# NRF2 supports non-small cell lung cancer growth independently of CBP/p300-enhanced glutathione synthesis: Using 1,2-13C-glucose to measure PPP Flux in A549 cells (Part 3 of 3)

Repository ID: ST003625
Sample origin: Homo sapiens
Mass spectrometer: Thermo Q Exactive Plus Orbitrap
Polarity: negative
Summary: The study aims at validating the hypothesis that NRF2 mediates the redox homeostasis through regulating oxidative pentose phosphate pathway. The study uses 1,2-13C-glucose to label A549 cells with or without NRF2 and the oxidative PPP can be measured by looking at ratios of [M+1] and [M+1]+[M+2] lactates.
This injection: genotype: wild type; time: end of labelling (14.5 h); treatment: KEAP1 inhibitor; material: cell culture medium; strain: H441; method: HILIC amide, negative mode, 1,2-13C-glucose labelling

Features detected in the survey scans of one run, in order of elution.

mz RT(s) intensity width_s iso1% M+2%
94.979 446 1.4e6 1 - -
116.933 446 4.3e5 2 - -
61.019 446 1.5e5 5 - -
155.007 446 1.4e5 3 - -
172.965 446 1.1e5 2 - -
173.030 447 9.5e4 6 - -
99.924 447 2.1e5 3 - -
116.968 447 1.5e5 6 - -
243.033 447 1.4e5 3 - -
155.063 447 1.3e5 6 - -
137.026 448 9.7e4 2 - -
137.939 448 9.9e5 10 - -
99.924 448 1.8e5 2 - -
76.969 448 1.7e5 6 - -
116.887 448 1.3e5 2 - -
154.940 448 9.8e4 2 - -
116.923 449 1.3e5 11 - -
137.026 449 1.1e5 3 - -
222.968 449 9.5e4 12 - -
116.923 450 1.2e5 2 - -
169.876 450 1.0e5 7 - -
172.965 450 9.9e4 2 - -
136.990 451 6.5e5 86 - -
125.899 451 1.9e5 7 - -
116.886 451 1.6e5 3 - -
116.923 452 1.4e5 3 - -
154.994 452 1.8e5 13 - -
116.933 452 4.0e5 5 - -
116.968 452 1.6e5 6 - -
155.063 453 1.3e5 6 - -
173.030 453 9.7e4 3 - -
155.007 453 1.3e5 8 - -
118.926 454 5.9e5 90 - -
99.924 454 1.9e5 8 - -
383.066 454 9.5e4 2 - -
76.969 455 1.7e5 2 - -
137.026 455 1.1e5 5 - -
125.899 455 1.8e5 3 - -
172.965 455 1.1e5 4 - -
129.055 456 3.6e5 14 - -
116.886 456 1.5e5 5 - -
61.971 456 2.1e5 5 - -
377.062 456 1.7e5 14 - -
76.969 456 1.6e5 3 - -
116.923 456 1.4e5 5 - -
383.066 456 1.2e5 3 - -
139.937 457 1.6e5 63 - -
155.007 457 1.2e5 3 - -
125.899 458 1.6e5 2 - -
137.026 458 1.1e5 4 - -
116.968 458 1.7e5 3 - -
155.063 458 1.3e5 4 - -
125.899 459 1.9e5 2 - -
99.924 459 1.8e5 2 - -
116.933 459 4.3e5 4 - -
155.007 459 1.3e5 7 - -
116.886 460 1.5e5 5 - -
116.923 460 1.3e5 6 - -
116.924 460 1.3e5 3 - -
125.899 461 1.8e5 3 - -
99.924 461 1.7e5 2 - -
76.969 462 1.5e5 2 - -
154.938 462 1.3e5 5 - -
137.939 462 9.4e5 6 - -
116.933 463 4.8e5 2 - -
125.899 463 2.4e5 2 - -
76.968 463 1.8e5 2 - -
155.063 463 1.2e5 3 - -
173.030 463 9.8e4 3 - -
116.968 463 1.5e5 3 - -
155.007 464 1.3e5 7 - -
383.066 464 1.1e5 5 - -
116.923 464 1.6e5 3 - -
116.933 464 4.4e5 1 - -
116.886 464 1.5e5 3 - -
125.899 465 2.1e5 2 - -
172.964 465 1.0e5 8 - -
243.368 465 9.8e4 2 - -
116.923 466 1.4e5 4 - -
125.899 467 1.9e5 3 - -
116.968 467 1.5e5 4 - -
60.031 467 1.4e5 4 - -
155.063 467 1.3e5 4 - -
173.031 467 9.5e4 3 - -
61.020 467 1.5e5 1 - -
169.876 467 9.7e4 14 - -
155.007 467 1.2e5 3 - -
94.979 467 1.5e6 3 - -
116.933 467 3.8e5 3 - -
76.969 468 1.7e5 3 - -
61.971 468 2.3e5 3 - -
116.886 468 1.6e5 3 - -
60.001 468 1.4e5 3 - -
172.883 468 9.5e4 3 - -
125.899 469 2.2e5 4 - -
99.924 469 2.1e5 11 - -
94.979 470 1.4e6 2 - -
116.968 470 1.6e5 5 - -
155.063 470 1.4e5 5 - -
155.006 470 1.3e5 2 - -
76.969 471 1.6e5 2 - -
116.933 471 4.6e5 3 - -
60.031 472 1.6e5 5 - -
173.030 472 9.4e4 5 - -
125.899 472 1.8e5 3 - -
116.923 473 1.4e5 7 - -
76.969 473 1.4e5 3 - -
155.007 473 1.4e5 6 - -
116.933 474 4.5e5 4 - -
116.886 474 1.4e5 3 - -
99.924 474 1.9e5 4 - -
68.013 475 1.5e5 1 - -
106.040 475 1.2e5 3 - -
172.964 475 1.0e5 8 - -
116.968 475 1.5e5 4 - -
155.063 475 1.3e5 4 - -
76.968 476 1.3e5 2 - -
172.949 477 9.7e4 2 - -
125.899 477 2.5e5 4 - -
116.923 477 1.4e5 5 - -
76.968 477 1.2e5 1 - -
